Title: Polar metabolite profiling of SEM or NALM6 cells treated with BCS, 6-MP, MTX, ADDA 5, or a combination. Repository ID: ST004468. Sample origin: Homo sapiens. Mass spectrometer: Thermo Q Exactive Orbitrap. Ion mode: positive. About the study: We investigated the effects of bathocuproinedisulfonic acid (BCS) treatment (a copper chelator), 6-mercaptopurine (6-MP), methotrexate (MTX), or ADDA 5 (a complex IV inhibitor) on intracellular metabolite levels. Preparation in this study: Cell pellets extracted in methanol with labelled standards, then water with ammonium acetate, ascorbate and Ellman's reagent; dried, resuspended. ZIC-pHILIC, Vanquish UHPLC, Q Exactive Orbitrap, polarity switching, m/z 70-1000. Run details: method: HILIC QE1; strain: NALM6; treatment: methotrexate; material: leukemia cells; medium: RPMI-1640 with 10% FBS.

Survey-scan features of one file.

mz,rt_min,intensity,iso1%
150.127,9.14,1.2e5,-
202.108,9.14,1.1e5,-
136.112,9.14,1.0e5,-
625.115,9.16,2.2e5,-
362.156,9.16,1.3e5,-
680.478,9.16,7.9e4,-
630.070,9.19,4.9e5,-
405.009,9.19,3.5e5,-
276.118,9.19,2.8e5,-
233.065,9.19,8.5e4,-
124.083,9.22,5.6e5,-
251.087,9.22,5.3e5,-
236.076,9.22,4.0e5,-
190.070,9.22,3.8e5,-
255.064,9.22,3.6e5,-
166.082,9.22,2.6e5,-
133.060,9.22,2.6e5,-
358.097,9.22,2.4e5,-
309.092,9.22,2.4e5,-
422.035,9.22,2.3e5,-
166.126,9.22,2.1e5,-
217.081,9.22,1.9e5,-
324.059,9.22,1.9e5,-
292.102,9.22,1.8e5,-
166.056,9.22,1.8e5,-
462.053,9.22,1.6e5,-
410.073,9.22,1.6e5,-
150.055,9.22,1.6e5,-
407.129,9.22,1.4e5,-
431.093,9.22,1.4e5,-
235.056,9.22,1.3e5,-
255.008,9.22,1.3e5,-
166.089,9.22,1.2e5,-
281.097,9.22,1.2e5,-
424.108,9.22,1.1e5,-
90.091,9.22,1.1e5,-
249.071,9.22,1.1e5,-
377.118,9.22,1.0e5,-
172.141,9.22,9.8e4,-
294.129,9.22,9.3e4,-
178.050,9.24,3.6e5,-
233.076,9.24,2.5e5,-
124.095,9.24,2.0e5,-
301.066,9.24,1.6e5,-
215.066,9.24,1.3e5,-
126.066,9.24,1.2e5,-
125.093,9.24,9.7e4,-
294.081,9.27,9.0e5,-
340.087,9.27,8.6e5,-
303.082,9.27,8.3e5,-
276.071,9.27,6.3e5,-
174.039,9.27,6.3e5,-
324.092,9.27,5.8e5,-
203.066,9.27,5.2e5,-
242.065,9.27,5.1e5,-
264.071,9.27,4.5e5,-
305.097,9.27,4.4e5,-
384.076,9.27,4.2e5,-
304.066,9.27,4.1e5,-
234.060,9.27,4.0e5,-
294.101,9.27,4.0e5,-
235.092,9.27,3.7e5,-
615.153,9.27,2.8e5,-
215.102,9.27,2.3e5,-
289.055,9.27,2.0e5,-
323.108,9.27,1.9e5,-
240.050,9.27,1.7e5,-
243.049,9.27,1.7e5,-
360.113,9.27,1.7e5,-
433.108,9.27,1.7e5,-
187.071,9.27,1.7e5,-
188.055,9.27,1.7e5,-
333.092,9.27,1.5e5,-
469.129,9.27,1.5e5,-
165.066,9.27,1.5e5,-
286.055,9.27,1.5e5,-
272.076,9.27,1.4e5,-
208.081,9.27,1.3e5,-
378.102,9.27,1.3e5,-
427.087,9.27,1.3e5,-
304.048,9.27,1.2e5,-
226.070,9.27,1.2e5,-
259.056,9.27,1.2e5,-
279.118,9.27,1.2e5,-
147.028,9.27,1.1e5,-
415.097,9.27,1.1e5,-
406.097,9.27,1.1e5,-
337.030,9.27,1.1e5,-
170.057,9.27,1.1e5,-
341.098,9.27,9.2e4,-
307.113,9.27,8.8e4,-
289.066,9.27,8.8e4,-
358.124,9.27,8.6e4,-
332.060,9.30,6.8e5,-
428.083,9.30,5.1e5,-
446.093,9.30,4.0e5,-
407.042,9.30,3.7e5,-
113.023,9.30,3.1e5,-
208.045,9.30,2.9e5,-
206.044,9.30,1.4e5,-
